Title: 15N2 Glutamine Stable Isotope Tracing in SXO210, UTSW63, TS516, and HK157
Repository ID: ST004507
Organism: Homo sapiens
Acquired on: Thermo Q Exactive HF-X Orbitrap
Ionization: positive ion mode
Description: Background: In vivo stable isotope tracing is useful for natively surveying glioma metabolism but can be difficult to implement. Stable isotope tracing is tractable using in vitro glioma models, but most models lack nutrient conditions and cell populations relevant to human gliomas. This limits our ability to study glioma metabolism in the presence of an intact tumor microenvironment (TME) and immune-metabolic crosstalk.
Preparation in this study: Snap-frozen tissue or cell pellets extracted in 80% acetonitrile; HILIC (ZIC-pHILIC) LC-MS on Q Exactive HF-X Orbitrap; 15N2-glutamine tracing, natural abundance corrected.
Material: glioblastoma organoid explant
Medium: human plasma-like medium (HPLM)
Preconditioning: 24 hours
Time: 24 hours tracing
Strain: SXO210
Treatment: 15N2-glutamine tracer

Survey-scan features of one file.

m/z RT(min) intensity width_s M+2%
143.117 3.72 6.8e4 28 -
87.044 3.74 5.8e5 23 -
97.076 3.74 3.2e5 23 -
225.281 3.74 2.8e5 6 -
304.290 3.74 2.5e5 26 -
101.071 3.74 2.0e5 21 -
284.133 3.74 1.7e5 9 -
160.096 3.74 1.4e5 7 -
70.065 3.74 1.1e5 14 -
260.185 3.74 1.0e5 14 -
372.346 3.74 9.9e4 21 -
304.268 3.74 9.8e4 16 -
227.059 3.74 9.3e4 18 -
400.243 3.74 8.4e4 47 -
247.636 3.74 8.1e4 22 -
126.066 3.74 8.1e4 23 -
291.252 3.74 7.8e4 14 -
139.914 3.74 7.7e4 11 -
72.045 3.74 7.6e4 10 -
304.284 3.74 7.3e4 16 -
210.997 3.74 7.0e4 17 -
77.834 3.74 5.9e4 14 -
164.091 3.76 3.5e5 17 -
246.206 3.76 1.7e5 40 -
402.210 3.76 1.2e5 16 -
214.983 3.76 9.9e4 35 -
178.107 3.76 9.0e4 9 -
376.356 3.76 8.2e4 17 -
139.122 3.76 7.9e4 18 -
148.063 3.76 7.9e4 26 -
402.232 3.78 4.8e5 13 -
388.225 3.78 2.9e5 52 -
172.116 3.78 2.1e5 16 -
469.233 3.78 1.4e5 28 -
590.424 3.78 1.1e5 49 -
239.138 3.78 1.1e5 23 -
250.177 3.78 1.1e5 14 -
338.289 3.78 1.1e5 15 -
174.112 3.78 8.4e4 9 -
200.164 3.78 8.4e4 15 -
